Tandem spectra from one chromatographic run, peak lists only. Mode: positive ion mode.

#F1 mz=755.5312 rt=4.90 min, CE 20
133.087 : 100
89.059 : 95
103.076 : 68
184.075 : 56
147.102 : 41
191.127 : 34
177.112 : 28

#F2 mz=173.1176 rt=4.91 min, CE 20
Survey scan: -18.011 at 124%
130.065 : 100

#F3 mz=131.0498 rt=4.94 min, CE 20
86.097 : 100
105.044 : 94
103.055 : 88
84.044 : 70
106.065 : 62

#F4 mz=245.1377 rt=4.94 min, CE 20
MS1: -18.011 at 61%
183.067 : 100
134.061 : 99
243.088 : 80
225.076 : 72
130.050 : 65
181.098 : 55
132.045 : 36
84.044 : 28
201.077 : 27
104.049 : 25
130.029 : 22
125.072 : 19

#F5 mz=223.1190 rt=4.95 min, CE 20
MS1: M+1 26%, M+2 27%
186.084 : 100
168.074 : 93

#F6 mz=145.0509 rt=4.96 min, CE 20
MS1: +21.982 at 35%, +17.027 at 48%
86.060 : 100

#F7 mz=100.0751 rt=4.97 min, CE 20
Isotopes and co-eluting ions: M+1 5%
100.076 : 100

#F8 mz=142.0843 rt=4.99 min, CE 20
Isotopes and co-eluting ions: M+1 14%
86.060 : 100

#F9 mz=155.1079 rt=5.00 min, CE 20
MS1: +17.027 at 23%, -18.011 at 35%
153.067 : 100
136.039 : 85
92.050 : 42
108.045 : 42
110.061 : 24
137.043 : 12
80.049 : 11
95.012 : 8
126.056 : 7
109.048 : 7
122.025 : 7
83.049 : 6
84.045 : 5
111.064 : 4

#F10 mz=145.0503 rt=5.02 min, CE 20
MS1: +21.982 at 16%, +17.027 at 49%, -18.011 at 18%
86.060 : 100

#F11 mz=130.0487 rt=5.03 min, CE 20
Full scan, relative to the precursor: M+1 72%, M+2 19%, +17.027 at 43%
86.096 : 100
103.054 : 78
84.045 : 77

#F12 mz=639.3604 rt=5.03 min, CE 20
190.050 : 100
191.053 : 13
639.364 : 9
89.060 : 7

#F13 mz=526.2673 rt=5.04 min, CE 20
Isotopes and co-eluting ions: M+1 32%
524.372 : 100
463.233 : 73
184.074 : 49
287.201 : 41
104.108 : 38
464.237 : 20
257.104 : 19
288.205 : 12
523.362 : 11
526.267 : 11

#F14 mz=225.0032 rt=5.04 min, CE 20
127.040 : 100
99.043 : 98
167.071 : 86

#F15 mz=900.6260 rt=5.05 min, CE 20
432.312 : 100
450.323 : 74
414.300 : 50
433.317 : 40
89.060 : 29
451.325 : 25
627.530 : 21
103.076 : 18
133.086 : 18
415.307 : 17

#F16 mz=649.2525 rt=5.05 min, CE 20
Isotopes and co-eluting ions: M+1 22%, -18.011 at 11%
649.250 : 100
325.118 : 78
89.060 : 75
299.139 : 42
301.116 : 38
133.087 : 37
103.076 : 34
631.241 : 34
326.124 : 27

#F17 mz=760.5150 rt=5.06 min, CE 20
89.060 : 100
758.575 : 96
133.087 : 87
184.074 : 69
103.075 : 48
147.103 : 48
177.114 : 38
191.130 : 28
101.060 : 26
101.096 : 21
117.092 : 21
115.113 : 20

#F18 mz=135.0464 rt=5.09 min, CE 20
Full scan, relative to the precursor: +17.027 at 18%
92.049 : 100
108.044 : 47
106.066 : 41

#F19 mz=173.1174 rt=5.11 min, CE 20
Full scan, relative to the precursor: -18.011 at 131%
95.085 : 100

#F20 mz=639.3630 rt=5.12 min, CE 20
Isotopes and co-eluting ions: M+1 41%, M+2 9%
190.050 : 100
639.366 : 10
191.053 : 9
89.061 : 3
428.282 : 2

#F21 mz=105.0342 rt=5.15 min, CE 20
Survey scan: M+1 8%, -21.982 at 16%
105.045 : 100

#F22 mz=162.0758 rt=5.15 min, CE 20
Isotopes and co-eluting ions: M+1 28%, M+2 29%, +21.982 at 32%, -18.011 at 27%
100.076 : 100
101.077 : 9
146.061 : 7

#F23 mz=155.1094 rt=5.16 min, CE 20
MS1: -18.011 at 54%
153.066 : 100
136.040 : 89
108.044 : 43
92.050 : 37
110.060 : 15
80.050 : 12
137.042 : 9
95.085 : 8
126.055 : 8
93.053 : 7

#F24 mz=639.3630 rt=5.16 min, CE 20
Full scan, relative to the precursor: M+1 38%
190.050 : 100
191.054 : 11
639.362 : 10

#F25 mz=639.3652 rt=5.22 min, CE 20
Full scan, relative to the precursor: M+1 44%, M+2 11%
190.050 : 100
191.053 : 11
639.365 : 8

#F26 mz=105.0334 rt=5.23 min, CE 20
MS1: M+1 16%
77.039 : 100
105.034 : 69

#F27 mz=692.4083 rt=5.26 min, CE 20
243.087 : 100
243.134 : 30
89.060 : 24
133.086 : 19
244.090 : 18
103.075 : 10
147.102 : 7
191.129 : 6
177.113 : 5
244.136 : 5
245.150 : 4
130.049 : 4
205.142 : 4
190.049 : 4

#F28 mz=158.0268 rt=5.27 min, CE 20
100.075 : 100
158.028 : 41
113.030 : 39
98.060 : 28

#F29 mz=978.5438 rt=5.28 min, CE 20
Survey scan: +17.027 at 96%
450.322 : 100
432.312 : 63
414.302 : 27
451.329 : 23
433.314 : 18
899.637 : 15
415.307 : 11
89.060 : 10

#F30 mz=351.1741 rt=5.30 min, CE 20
197.080 : 100

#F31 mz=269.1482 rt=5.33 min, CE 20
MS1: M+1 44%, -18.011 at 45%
130.051 : 100
95.085 : 59
103.039 : 51
147.077 : 43
129.067 : 40
123.081 : 39
89.059 : 35

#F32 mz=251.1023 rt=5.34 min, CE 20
122.028 : 100
146.061 : 96
94.065 : 82
103.039 : 78
174.055 : 71
113.060 : 67
164.037 : 50

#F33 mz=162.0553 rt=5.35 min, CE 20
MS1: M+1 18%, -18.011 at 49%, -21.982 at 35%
162.056 : 100
100.077 : 89

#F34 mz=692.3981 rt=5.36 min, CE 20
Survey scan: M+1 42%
243.087 : 100
243.134 : 18
244.090 : 16
89.060 : 5
245.151 : 3
133.086 : 3
130.050 : 3
244.137 : 2
103.075 : 2

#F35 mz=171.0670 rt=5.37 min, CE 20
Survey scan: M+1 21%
171.067 : 100
129.045 : 25

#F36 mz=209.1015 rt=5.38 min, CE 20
87.044 : 100

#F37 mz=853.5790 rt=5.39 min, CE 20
89.060 : 100
133.086 : 69
147.102 : 52
103.076 : 48
87.080 : 35
191.128 : 35
177.114 : 32
115.113 : 29
101.059 : 28
131.108 : 27
117.092 : 25
205.144 : 23
450.322 : 23

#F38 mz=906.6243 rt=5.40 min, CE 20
243.087 : 100
89.060 : 51
133.086 : 30
450.323 : 27
244.091 : 24
103.076 : 23
432.313 : 22
87.081 : 22
177.112 : 15
117.092 : 15

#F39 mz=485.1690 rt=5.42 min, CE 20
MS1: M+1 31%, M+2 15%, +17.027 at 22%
243.087 : 100
244.091 : 13
225.077 : 4

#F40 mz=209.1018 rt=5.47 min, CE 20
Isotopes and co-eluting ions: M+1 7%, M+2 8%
103.040 : 100

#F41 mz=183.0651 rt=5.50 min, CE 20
148.040 : 100
183.067 : 97

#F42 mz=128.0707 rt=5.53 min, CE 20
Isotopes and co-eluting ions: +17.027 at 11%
84.045 : 100

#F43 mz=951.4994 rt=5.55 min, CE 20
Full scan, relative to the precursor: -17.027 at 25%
502.192 : 100
503.197 : 32
450.320 : 15
89.060 : 15
103.075 : 11
133.086 : 9
467.156 : 9
147.103 : 8
504.199 : 7
432.309 : 7
309.131 : 7
145.123 : 6
101.059 : 6

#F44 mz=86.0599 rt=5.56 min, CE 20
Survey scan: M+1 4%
86.060 : 100

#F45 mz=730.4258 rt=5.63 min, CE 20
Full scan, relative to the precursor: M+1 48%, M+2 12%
265.118 : 100
266.121 : 15
730.428 : 14
466.316 : 14
130.050 : 10
430.297 : 6
412.286 : 5
448.304 : 5
467.320 : 4
248.091 : 4
89.060 : 4
133.087 : 3
184.074 : 3
267.124 : 2

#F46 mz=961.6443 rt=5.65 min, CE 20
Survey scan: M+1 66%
496.340 : 100
497.343 : 30
961.648 : 11
498.346 : 5
494.324 : 5

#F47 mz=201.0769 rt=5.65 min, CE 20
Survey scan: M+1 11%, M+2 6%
201.077 : 100
104.050 : 52
132.045 : 27

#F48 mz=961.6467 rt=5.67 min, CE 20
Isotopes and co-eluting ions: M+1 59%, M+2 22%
496.341 : 100
497.345 : 30
961.649 : 12
498.348 : 5
494.325 : 5

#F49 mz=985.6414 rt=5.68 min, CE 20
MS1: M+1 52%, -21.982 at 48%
520.340 : 100
522.355 : 52
521.344 : 31
524.372 : 25
523.359 : 15
985.649 : 9
525.376 : 4
518.323 : 2

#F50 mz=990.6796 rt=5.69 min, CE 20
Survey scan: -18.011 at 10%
522.357 : 100
524.372 : 85
523.361 : 37
525.376 : 25
521.345 : 17
520.341 : 12
987.663 : 8
988.669 : 7
526.295 : 7
496.340 : 6
990.684 : 6
466.316 : 5
526.378 : 5
527.296 : 3

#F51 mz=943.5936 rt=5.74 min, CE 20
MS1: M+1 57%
466.316 : 100
496.340 : 98
478.294 : 80
931.627 : 71
483.343 : 44
497.345 : 32
482.324 : 26
480.309 : 25
479.297 : 22
943.602 : 21
467.320 : 16
932.630 : 13
448.308 : 11
480.344 : 10

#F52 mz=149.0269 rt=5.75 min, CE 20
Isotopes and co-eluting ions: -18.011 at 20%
87.063 : 100
110.035 : 97

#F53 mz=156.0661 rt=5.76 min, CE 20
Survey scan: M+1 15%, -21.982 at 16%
112.076 : 100

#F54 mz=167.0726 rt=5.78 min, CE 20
85.065 : 100

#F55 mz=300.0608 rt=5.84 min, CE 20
162.023 : 100
130.050 : 47
255.112 : 12
167.071 : 10
116.017 : 9

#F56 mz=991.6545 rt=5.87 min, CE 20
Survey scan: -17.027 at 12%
524.371 : 100
496.340 : 73
523.359 : 38
525.373 : 35
522.355 : 34
989.661 : 23
520.342 : 18
497.349 : 15
544.345 : 13
466.314 : 12

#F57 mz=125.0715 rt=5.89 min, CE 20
125.071 : 100

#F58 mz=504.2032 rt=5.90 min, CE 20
502.294 : 100
143.108 : 93
197.081 : 81
293.138 : 66
361.277 : 53
184.074 : 37
104.108 : 34
309.134 : 27
467.157 : 26
502.193 : 23

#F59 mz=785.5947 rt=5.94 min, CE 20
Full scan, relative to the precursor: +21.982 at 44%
184.074 : 100
783.571 : 36
785.589 : 33
782.568 : 21
496.344 : 13
497.342 : 7

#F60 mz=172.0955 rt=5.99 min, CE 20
171.067 : 100

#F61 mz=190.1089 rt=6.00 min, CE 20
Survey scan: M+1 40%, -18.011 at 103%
154.087 : 100

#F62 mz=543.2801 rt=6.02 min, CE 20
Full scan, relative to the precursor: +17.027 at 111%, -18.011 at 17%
184.074 : 100
104.107 : 96
331.227 : 14
349.238 : 10
526.332 : 8
271.205 : 6
541.372 : 6
313.215 : 5
185.078 : 4
332.229 : 4
105.112 : 4
540.369 : 4
86.096 : 4

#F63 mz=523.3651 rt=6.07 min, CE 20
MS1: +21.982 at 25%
184.073 : 100
104.107 : 79
521.344 : 32
523.359 : 21
520.340 : 10
185.077 : 9
105.110 : 7
86.096 : 4
504.345 : 4
506.359 : 3
258.109 : 2

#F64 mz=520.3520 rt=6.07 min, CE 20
184.074 : 100
104.107 : 75
185.077 : 5
502.330 : 4
105.111 : 4
86.096 : 4
504.346 : 2

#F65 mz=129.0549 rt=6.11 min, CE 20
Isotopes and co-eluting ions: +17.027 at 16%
90.055 : 100
73.064 : 48

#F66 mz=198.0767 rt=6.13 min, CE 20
126.023 : 100

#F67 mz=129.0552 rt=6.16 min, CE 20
90.055 : 100
73.064 : 44
72.044 : 36

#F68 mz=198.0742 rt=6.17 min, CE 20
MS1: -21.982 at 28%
126.023 : 100

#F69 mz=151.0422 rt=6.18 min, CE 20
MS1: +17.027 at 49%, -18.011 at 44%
90.056 : 100

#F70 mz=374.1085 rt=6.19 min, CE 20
198.077 : 100
201.078 : 43
140.071 : 37
183.066 : 18

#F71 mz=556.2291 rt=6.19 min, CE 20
137.060 : 100
327.161 : 84
345.169 : 71

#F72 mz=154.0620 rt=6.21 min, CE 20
112.051 : 100

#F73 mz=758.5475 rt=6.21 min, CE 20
184.073 : 100
185.077 : 6
756.549 : 4

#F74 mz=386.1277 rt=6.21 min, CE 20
386.128 : 100
306.170 : 69

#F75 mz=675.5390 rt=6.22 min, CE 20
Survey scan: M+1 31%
184.073 : 100
675.545 : 35

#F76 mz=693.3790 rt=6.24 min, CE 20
464.281 : 100
184.073 : 81
482.293 : 52
690.564 : 51

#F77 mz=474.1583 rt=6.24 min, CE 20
115.076 : 100
439.124 : 86
337.275 : 75
165.093 : 73
265.105 : 71

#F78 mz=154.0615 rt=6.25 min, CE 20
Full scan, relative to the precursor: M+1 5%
112.051 : 100
71.049 : 33

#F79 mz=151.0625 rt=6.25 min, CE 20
151.062 : 100
112.051 : 57
110.036 : 41

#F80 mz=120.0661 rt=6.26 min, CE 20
120.067 : 100

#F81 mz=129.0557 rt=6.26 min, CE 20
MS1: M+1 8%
90.056 : 100
73.064 : 60
72.043 : 50

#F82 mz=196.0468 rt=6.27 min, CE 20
132.048 : 100
87.044 : 99

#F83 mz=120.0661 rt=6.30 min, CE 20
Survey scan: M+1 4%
120.066 : 100

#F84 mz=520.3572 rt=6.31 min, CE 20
184.074 : 100
104.107 : 81
185.077 : 5
105.111 : 5
86.096 : 4
502.331 : 4
258.108 : 2
504.345 : 2

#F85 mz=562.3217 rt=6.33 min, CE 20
151.062 : 100
283.104 : 37
331.227 : 21
349.239 : 12
297.221 : 7
333.238 : 7

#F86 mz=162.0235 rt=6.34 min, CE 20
100.076 : 100

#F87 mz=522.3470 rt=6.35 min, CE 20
184.074 : 100
104.107 : 78
520.341 : 65
185.077 : 5
86.096 : 5
105.111 : 4
502.330 : 3
504.345 : 3
506.361 : 2
258.109 : 2

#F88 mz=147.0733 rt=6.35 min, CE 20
90.055 : 100

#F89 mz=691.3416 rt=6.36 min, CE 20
184.073 : 100
689.558 : 51
462.269 : 35
464.283 : 30

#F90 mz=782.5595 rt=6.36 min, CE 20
184.073 : 100
782.570 : 68
496.339 : 13
497.347 : 12
780.555 : 8
133.088 : 8

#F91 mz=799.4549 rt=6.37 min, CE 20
496.342 : 100
497.342 : 50
520.342 : 32

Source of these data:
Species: Homo sapiens
Acquired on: Bruker Impact II QqTOF
Preparation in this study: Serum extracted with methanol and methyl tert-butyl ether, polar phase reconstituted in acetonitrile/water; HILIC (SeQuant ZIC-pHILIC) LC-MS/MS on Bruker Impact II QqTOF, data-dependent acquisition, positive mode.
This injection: material: serum; clinical group: decompensated NAFLD-related cirrhosis; method: HILIC; SeQuant ZIC-pHILIC Column; Bruker Impact II QqTOF; chromatography: HILIC; SeQuant ZIC-pHILIC Column
Data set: Cirrhosis-related metabolomics study
Accession: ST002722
